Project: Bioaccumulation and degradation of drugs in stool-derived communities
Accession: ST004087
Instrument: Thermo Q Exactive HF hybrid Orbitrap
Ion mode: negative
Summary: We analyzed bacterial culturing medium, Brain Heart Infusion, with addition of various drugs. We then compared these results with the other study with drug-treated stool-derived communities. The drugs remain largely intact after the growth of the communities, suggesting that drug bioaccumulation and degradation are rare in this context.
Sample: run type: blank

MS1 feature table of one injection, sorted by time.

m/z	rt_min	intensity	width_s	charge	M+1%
276.9923	0.54	6.8e4	17	-	-
253.0305	0.54	6.5e4	37	-	-
245.0667	0.54	5.7e4	8	-	-
353.9714	0.54	5.1e4	3	-	-
311.0154	0.54	5.1e4	10	-	-
283.9313	0.54	5.0e4	4	-	-
287.1867	0.54	4.7e4	4	-	-
269.0424	0.54	3.9e4	2	-	-
171.0109	0.55	1.0e5	3	-	-
261.1345	0.55	1.0e5	5	-	-
141.0161	0.55	7.8e4	5	-	-
419.0653	0.55	6.7e4	2	-	-
295.0413	0.55	6.5e4	2	-	-
312.9342	0.55	6.3e4	3	-	-
351.0453	0.55	6.3e4	8	-	-
369.0359	0.55	5.8e4	19	-	-
404.9215	0.55	4.7e4	2	-	-
351.0285	0.55	4.6e4	3	-	-
447.1870	0.55	4.6e4	3	-	-
119.0341	0.55	4.5e4	3	-	-
314.9313	0.55	3.7e4	3	-	-
399.0102	0.55	3.4e4	3	-	-
85.0286	0.56	1.9e5	4	-	-
259.0825	0.56	1.4e5	10	-	-
415.2020	0.56	9.9e4	3	-	-
286.9362	0.56	8.0e4	3	-	-
184.0658	0.56	6.8e4	3	-	-
389.1443	0.56	6.3e4	3	-	-
267.0875	0.56	6.2e4	10	-	-
231.0680	0.56	5.2e4	2	-	-
367.1538	0.56	4.6e4	8	-	-
194.0934	0.56	2.3e5	14	-	-
71.0129	0.56	1.2e5	5	-	-
273.0070	0.56	1.2e5	2	-	-
203.1286	0.56	9.3e4	4	-	-
445.1707	0.56	7.6e4	9	-	-
255.0487	0.56	6.5e4	5	-	-
403.1222	0.56	4.4e4	3	-	-
153.0299	0.56	4.2e4	7	-	-
377.0067	0.56	3.2e4	8	-	-
301.0546	0.57	7.7e4	4	-	-
186.1131	0.57	7.3e4	2	-	-
210.9996	0.57	5.2e4	14	-	-
112.9919	0.57	5.1e4	7	-	-
427.0408	0.57	4.4e4	7	-	-
193.0412	0.57	4.0e4	2	-	-
286.9861	0.58	1.4e5	4	-	-
281.0050	0.58	4.5e4	11	-	-
296.9986	0.58	4.1e4	2	-	-
145.0075	0.58	3.8e4	11	-	-
127.0756	0.58	2.4e5	3	-	-
291.1053	0.58	1.3e5	5	-	-
185.0451	0.58	6.4e4	5	-	-
164.0159	0.58	5.4e4	5	-	-
138.9061	0.58	5.4e4	11	-	-
239.1288	0.58	4.2e4	12	-	-
128.8773	0.58	3.9e4	10	-	-
157.0864	0.59	2.3e5	3	-	-
369.1214	0.59	1.8e5	7	-	-
345.0805	0.59	5.9e4	2	-	-
109.0399	0.59	4.5e4	12	-	-
318.1243	0.60	1.5e5	5	-	-
401.0584	0.60	1.3e5	3	-	-
202.9645	0.60	1.8e5	3	-	-
247.1187	0.60	1.4e5	5	-	-
115.0756	0.60	9.9e4	3	-	-
248.9620	0.60	9.5e4	7	-	-
335.0146	0.60	4.6e4	13	-	-
307.8561	0.60	4.3e4	8	-	-
221.8423	0.60	4.2e4	9	-	-
257.0668	0.61	7.4e4	4	-	-
185.9621	0.61	7.2e4	3	-	-
264.9918	0.61	4.9e4	5	-	-
419.0161	0.61	4.7e4	3	-	-
187.9283	0.61	4.6e4	12	-	-
377.0243	0.61	4.2e4	7	-	-
341.8358	0.61	3.9e4	6	-	-
379.0400	0.61	3.9e4	8	-	-
325.0114	0.61	3.7e4	8	-	-
233.9359	0.61	3.6e4	7	-	-
429.0365	0.61	3.4e4	9	-	-
188.9412	0.61	3.3e4	6	-	-
386.8414	0.62	2.1e5	12	-	-
359.0963	0.62	1.4e5	5	-	-
308.0988	0.62	8.6e4	7	-	-
394.1732	0.62	7.2e4	6	-	-
126.8803	0.62	7.1e4	11	-	-
172.8674	0.62	7.0e4	11	-	-
213.0151	0.62	6.8e4	10	-	-
345.0281	0.62	5.9e4	3	-	-
138.9868	0.62	5.5e4	12	-	-
125.0236	0.62	5.4e4	3	-	-
332.1810	0.62	5.3e4	7	-	-
172.0973	0.62	3.5e4	3	-	-
313.0910	0.62	3.5e4	3	-	-
321.8721	0.62	3.3e4	5	-	-
417.0366	0.62	3.2e4	8	-	-
299.0322	0.62	3.1e4	4	-	-
349.8673	0.63	1.0e5	13	-	-
182.8962	0.63	9.0e4	15	-	-
248.8871	0.63	6.5e4	11	-	-
326.8300	0.63	5.3e4	9	-	-
238.9948	0.63	4.0e4	5	-	-
83.0242	0.63	3.1e4	3	-	-
340.8358	0.63	1.1e5	12	-	-
339.8384	0.63	7.7e4	18	-	-
325.8621	0.63	5.5e4	10	-	-
301.0019	0.63	4.5e4	7	-	-
189.1128	0.63	4.1e4	3	-	-
368.9994	0.63	3.5e4	7	-	-
330.8073	0.63	3.0e4	7	-	-
161.0023	0.63	3.0e4	5	-	-
384.8459	0.63	2.7e4	5	-	-
177.9027	0.64	5.1e4	11	-	-
135.0056	0.64	5.0e4	9	-	-
307.0195	0.64	4.2e4	11	-	-
261.8924	0.64	3.2e4	5	-	-
170.8703	0.65	9.6e4	12	-	-
376.8125	0.65	5.4e4	9	-	-
335.8911	0.65	5.2e4	11	-	-
271.0015	0.65	4.5e4	11	-	-
303.1450	0.65	4.4e4	5	-	-
334.9978	0.65	4.2e4	8	-	-
92.0245	0.65	3.4e4	4	-	-
140.9962	0.65	3.3e4	4	-	-
449.0434	0.65	3.1e4	6	-	-
137.0349	0.65	9.7e4	12	-	-
193.0090	0.65	6.0e4	15	-	-
92.9191	0.65	4.5e4	11	-	-
190.9932	0.65	4.5e4	9	-	-
333.8385	0.65	4.1e4	2	-	-
447.0279	0.65	3.9e4	7	-	-
96.0083	0.65	3.9e4	7	-	-
202.9286	0.65	3.7e4	5	-	-
225.0155	0.65	3.4e4	7	-	-
140.9853	0.66	2.0e5	8	-	-
109.0098	0.66	5.6e4	5	-	-
235.0199	0.66	4.8e4	7	-	-
343.0212	0.66	4.5e4	9	-	-
367.0211	0.66	4.2e4	12	-	-
206.9883	0.66	3.9e4	7	-	-
264.9473	0.66	3.7e4	8	-	-
389.0059	0.66	3.4e4	4	-	-
139.0010	0.66	3.4e4	6	-	-
467.0345	0.66	3.1e4	6	-	-
126.0301	0.66	3.1e4	4	-	-
77.0035	0.66	2.8e4	2	-	-
153.0160	0.67	4.4e4	6	-	-
230.8818	0.67	4.3e4	5	-	-
295.0207	0.67	3.4e4	6	-	-
185.8652	0.67	9.7e4	7	-	-
191.0557	0.67	7.6e4	5	-	-
162.0165	0.67	3.8e4	4	-	-
293.0248	0.67	3.7e4	8	-	-
345.1558	0.67	3.3e4	2	-	-
383.0343	0.67	3.2e4	6	-	-
329.0061	0.67	2.8e4	3	-	-
168.8865	0.68	1.1e5	5	-	-
244.9755	0.68	9.9e4	3	-	-
279.0082	0.68	5.8e4	14	-	-
199.8864	0.68	5.7e4	8	-	-
285.0170	0.68	5.3e4	18	-	-
234.9465	0.68	4.7e4	3	-	-
119.9462	0.68	4.5e4	5	-	-
210.8669	0.68	4.1e4	4	-	-
155.0344	0.68	3.7e4	6	-	-
256.8221	0.68	3.3e4	4	-	-
112.9640	0.69	1.9e5	2	-	-
248.9218	0.69	1.7e5	8	-	-
197.8894	0.69	1.6e5	7	-	-
101.0600	0.69	6.7e4	3	-	-
124.9542	0.69	6.7e4	4	-	-
110.9750	0.69	5.0e4	7	-	-
282.8411	0.69	4.2e4	6	-	-
399.0098	0.69	3.7e4	7	-	-
100.9525	0.69	3.6e4	7	-	-
118.9235	0.69	3.4e4	4	-	-
299.0322	0.69	3.0e4	2	-	-
143.8644	0.69	1.1e5	7	-	-
212.8844	0.69	7.0e4	5	-	-
193.0415	0.69	3.7e4	4	-	-
243.0064	0.69	3.4e4	5	-	-
463.0228	0.69	2.9e4	3	-	-
301.1295	0.69	2.7e4	2	-	-
201.0177	0.69	2.3e4	2	-	-
163.9282	0.70	1.0e5	8	-	-
292.8965	0.70	9.7e4	5	-	-
239.9030	0.70	6.4e4	9	-	-
163.8968	0.70	4.6e4	9	-	-
285.0369	0.70	4.0e4	5	-	-
393.0191	0.70	3.5e4	3	-	-
211.0609	0.70	3.2e4	3	-	-
109.0287	0.70	3.1e4	2	-	-
326.9033	0.70	3.0e4	3	-	-
408.8235	0.70	3.0e4	4	-	-
265.8774	0.70	1.8e5	7	-	-
224.9086	0.70	1.2e5	5	-	-
339.0209	0.70	9.3e4	7	-	-
302.9811	0.70	8.7e4	4	-	-
275.9060	0.70	7.7e4	5	-	-
278.0681	0.70	6.0e4	6	-	-
122.8934	0.70	4.5e4	5	-	-
175.9808	0.70	4.3e4	3	-	-
261.0780	0.70	4.3e4	4	-	-
103.9194	0.70	4.2e4	13	-	-
258.8191	0.70	3.8e4	7	-	-
129.9750	0.70	3.8e4	5	-	-
168.0298	0.70	3.6e4	8	-	-
353.8490	0.70	3.6e4	4	-	-
148.0209	0.70	3.0e4	5	-	-
449.0255	0.70	2.8e4	4	-	-
136.9091	0.71	1.4e5	13	-	-
191.8547	0.71	1.2e5	8	-	-
267.8744	0.71	6.9e4	5	-	-
219.8452	0.71	6.5e4	11	-	-
191.9279	0.71	4.9e4	3	-	-
301.0480	0.71	4.3e4	4	-	-
134.8939	0.71	4.0e4	5	-	-
170.8835	0.71	3.8e4	5	-	-
155.8736	0.71	3.3e4	3	-	-
111.0080	0.72	1.7e5	4	-	-
195.0858	0.72	1.4e5	9	-	-
141.8673	0.72	1.3e5	7	-	-
240.8552	0.72	7.7e4	12	-	-
197.9628	0.72	7.6e4	6	-	-
185.9621	0.72	3.9e4	2	-	-
333.8386	0.72	3.7e4	2	-	-
163.0206	0.72	3.2e4	4	-	-
231.0070	0.72	2.8e4	3	-	-
189.0400	0.72	1.6e5	3	-	-
85.0286	0.72	9.5e4	3	-	-
153.8993	0.72	4.0e4	6	-	-
292.2035	0.72	3.5e4	2	-	-
258.9160	0.73	2.2e5	12	-	-
61.9784	0.73	5.9e4	12	-	-
190.8792	0.73	4.4e4	4	-	-
188.9487	0.73	1.4e5	2	-	-
238.8582	0.73	1.1e5	12	-	-
291.1452	0.73	6.7e4	3	-	-
171.9463	0.73	5.3e4	2	-	-
122.0240	0.73	4.8e4	18	-	-
130.0502	0.73	3.7e4	3	-	-
125.0237	0.73	3.4e4	3	-	-
215.0559	0.74	1.6e5	13	-	-
97.0286	0.74	7.0e4	4	-	-
155.0119	0.74	4.8e4	12	-	-
269.0224	0.74	4.3e4	3	-	-
202.9975	0.74	4.1e4	9	-	-
248.9991	0.74	4.0e4	3	-	-
389.0057	0.74	3.4e4	3	-	-
194.0890	0.74	3.1e4	5	-	-
261.8924	0.74	3.1e4	2	-	-
305.2157	0.75	1.4e5	12	-	-
377.1802	0.75	9.3e4	3	-	-
93.0070	0.75	4.9e4	12	-	-
399.0272	0.75	4.5e4	9	-	-
312.1723	0.75	4.2e4	4	-	-
291.2002	0.76	1.9e5	11	-	-
165.0187	0.76	1.9e5	4	-	-
187.0608	0.76	1.8e5	6	-	-
319.2313	0.76	7.0e4	8	-	-
227.0560	0.76	5.3e4	6	-	-
415.0215	0.76	4.4e4	13	-	-
336.9933	0.76	4.3e4	4	-	-
126.0301	0.76	3.3e4	2	-	-
138.0189	0.76	1.8e5	42	-	-
335.9741	0.76	1.7e5	4	-	-
199.0607	0.76	1.5e5	5	-	-
159.0292	0.76	1.4e5	7	-	-
237.0354	0.76	6.8e4	4	-	-
369.0193	0.76	6.4e4	5	-	-
250.1448	0.76	5.0e4	12	-	-
125.0048	0.76	4.3e4	4	-	-
357.0181	0.76	4.1e4	4	-	-
349.0299	0.76	3.3e4	10	-	-
176.9975	0.77	2.4e5	75	-	-
199.8046	0.77	2.1e5	8	-	-
183.0651	0.77	2.0e5	7	-	-
191.0133	0.77	1.6e5	10	-	-
140.9852	0.77	1.5e5	5	-	-
403.9352	0.77	1.3e5	7	-	-
405.9323	0.77	8.8e4	4	-	-
249.0191	0.77	6.9e4	10	-	-
399.0094	0.77	6.8e4	3	-	-
445.0317	0.77	6.3e4	13	-	-
351.0454	0.77	5.0e4	9	-	-
351.0281	0.77	4.9e4	11	-	-
401.0256	0.77	4.8e4	5	-	-
145.0075	0.77	4.7e4	3	-	-
166.9957	0.77	4.5e4	4	-	-
90.0269	0.77	4.0e4	5	-	-
159.0069	0.78	1.8e5	11	-	-
369.0449	0.78	1.6e5	2	-	-
272.9787	0.78	1.4e5	9	-	-
230.9597	0.78	1.3e5	2	-	-
337.1067	0.78	1.3e5	2	-	-
261.0980	0.78	1.2e5	6	-	-
325.0125	0.78	1.1e5	6	-	-
170.9869	0.78	6.7e4	18	-	-
469.1001	0.78	6.2e4	4	-	-
295.0211	0.78	5.7e4	3	-	-
189.0176	0.78	5.5e4	15	-	-
201.8018	0.78	5.5e4	8	-	-
83.0493	0.78	5.0e4	3	-	-
431.0162	0.78	4.9e4	15	-	-
375.0278	0.78	4.6e4	9	-	-
313.0319	0.78	9.2e4	8	-	-
381.0192	0.78	8.6e4	8	-	-
474.9429	0.78	8.0e4	7	-	-
303.9786	0.78	7.0e4	5	-	-
252.0732	0.78	6.6e4	11	-	-
361.0124	0.78	6.1e4	5	-	-
231.0509	0.78	6.0e4	4	-	-
377.0243	0.78	4.4e4	3	-	-
371.0164	0.79	1.3e5	6	-	-
114.0188	0.79	9.9e4	51	-	-
535.0839	0.79	9.9e4	5	-	-
200.9980	0.79	9.2e4	7	-	-
312.9496	0.79	8.4e4	3	-	-
224.9989	0.79	7.3e4	3	-	-
269.0420	0.79	4.2e4	7	-	-
69.0052	0.79	4.0e4	18	-	-
421.0912	0.80	1.4e5	5	-	-
346.0029	0.80	1.3e5	9	-	-
484.0872	0.80	1.2e5	6	-	-
136.8623	0.80	1.2e5	8	-	-
82.0700	0.80	1.1e5	3	-	-
267.0099	0.80	8.4e4	8	-	-
403.0213	0.80	7.7e4	5	-	-
65.0136	0.80	6.8e4	21	-	-
146.9227	0.80	6.0e4	12	-	-
153.0299	0.80	5.3e4	4	-	-
164.0159	0.80	5.1e4	11	-	-
191.0193	0.81	2.4e5	74	-	-
245.0664	0.81	1.4e5	3	-	-
299.0161	0.81	1.2e5	7	-	-
349.0128	0.81	1.1e5	10	-	-
279.0846	0.81	9.4e4	5	-	-
281.0254	0.81	9.2e4	7	-	-
221.0044	0.81	8.0e4	21	-	-
178.0506	0.81	7.6e4	7	-	-
253.0106	0.81	7.1e4	39	-	-
341.9283	0.81	6.8e4	6	-	-
465.1011	0.81	6.7e4	4	-	-
289.0930	0.81	5.9e4	4	-	-
252.9939	0.81	4.8e4	7	-	-
246.0779	0.81	2.4e5	6	-	-
301.9816	0.81	2.3e5	5	-	-
184.0390	0.81	2.2e5	6	-	-
217.1079	0.81	2.0e5	5	-	-
135.0098	0.81	1.7e5	3	-	-
319.0572	0.81	1.5e5	9	-	-
194.9882	0.81	1.4e5	81	-	-
383.0444	0.81	1.4e5	3	-	-
405.1280	0.81	1.3e5	4	-	-
450.0947	0.81	1.2e5	4	-	-
136.0698	0.81	1.1e5	5	-	-
339.0086	0.81	1.1e5	4	-	-
91.7927	0.81	1.1e5	4	-	-
138.0855	0.81	1.0e5	4	-	-
322.0810	0.81	9.7e4	5	-	-
492.0369	0.81	9.2e4	3	-	-
164.9999	0.81	8.8e4	8	-	-
328.0156	0.81	8.6e4	4	-	-
341.0045	0.81	8.5e4	8	-	-
317.0432	0.81	7.9e4	5	-	-
251.0148	0.81	7.9e4	10	-	-
265.1480	0.81	7.8e4	9	-	-
254.9897	0.81	7.8e4	5	-	-
274.9963	0.81	7.0e4	8	-	-
267.0440	0.81	6.9e4	8	-	-
104.0246	0.81	6.5e4	58	-	-
133.9910	0.81	6.2e4	3	-	-
345.0379	0.81	5.8e4	10	-	-
259.0825	0.81	5.7e4	3	-	-
71.0129	0.81	5.6e4	9	-	-
229.0091	0.81	5.0e4	3	-	-
182.3873	0.82	2.2e5	6	-	-
329.1404	0.82	1.7e5	5	-	-
100.0031	0.82	1.7e5	10	-	-
312.0104	0.82	1.3e5	7	-	-
279.0702	0.82	1.1e5	7	-	-
388.1482	0.82	1.1e5	5	-	-
419.0342	0.82	1.1e5	5	-	-
205.0290	0.82	9.6e4	3	-	-
327.0175	0.82	9.4e4	7	-	-
207.0084	0.82	9.3e4	14	-	-
91.7943	0.82	9.0e4	5	-	-
149.9939	0.82	7.8e4	16	-	-
287.0128	0.82	7.4e4	5	-	-
222.9833	0.82	7.4e4	5	-	-
221.0240	0.82	6.9e4	17	-	-
98.9549	0.82	6.9e4	10	-	-
415.0218	0.82	6.8e4	5	-	-
285.0000	0.82	6.2e4	10	-	-
88.9871	0.82	4.4e4	4	-	-
118.4543	0.82	3.9e4	3	-	-
183.7804	0.83	2.2e5	6	-	-
355.0202	0.83	1.3e5	10	-	-
325.0730	0.83	1.2e5	6	-	-
